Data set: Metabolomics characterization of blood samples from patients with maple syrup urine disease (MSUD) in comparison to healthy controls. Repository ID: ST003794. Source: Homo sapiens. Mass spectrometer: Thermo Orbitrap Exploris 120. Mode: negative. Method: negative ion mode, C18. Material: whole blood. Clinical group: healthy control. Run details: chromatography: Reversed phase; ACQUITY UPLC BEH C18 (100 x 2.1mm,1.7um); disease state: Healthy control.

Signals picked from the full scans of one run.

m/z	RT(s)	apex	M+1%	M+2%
293.1395	177	6.4e4	-	-
834.5861	177	4.9e4	-	-
437.3637	178	1.5e5	28	-
92.9500	178	1.3e5	-	-
763.5329	178	7.2e4	-	-
301.2385	178	4.9e4	-	-
838.4326	178	4.8e4	-	-
134.0472	178	4.6e4	-	-
508.3497	178	9.1e4	-	-
638.4639	178	5.8e4	-	-
658.4903	178	5.4e4	-	-
408.2787	178	4.9e4	-	-
492.3461	178	4.7e4	-	-
675.1863	178	4.7e4	-	-
152.9863	178	6.2e4	-	-
451.3794	178	4.9e4	-	-
173.9548	178	6.8e4	-	-
892.6075	178	4.5e4	-	-
90.1708	179	4.1e5	-	-
841.6439	179	1.0e5	-	-
311.2229	179	8.8e4	-	-
239.0673	179	4.6e4	-	-
870.6230	179	4.4e5	54	17
165.0408	179	1.9e5	-	-
255.2241	179	6.4e4	-	-
203.9461	179	6.3e4	-	-
703.5029	179	5.7e4	-	-
610.5420	179	4.7e4	-	-
831.6572	179	4.6e4	-	-
218.0310	179	4.5e4	-	-
161.9357	179	4.5e4	-	-
142.9249	179	4.4e4	-	-
204.9424	179	9.3e4	-	-
868.6627	179	8.1e4	-	-
99.9257	179	5.3e4	-	-
241.1809	179	4.6e4	-	-
762.5289	180	1.1e5	-	-
858.5269	180	9.2e4	57	-
811.5820	180	7.3e4	-	-
200.8589	180	5.7e4	-	-
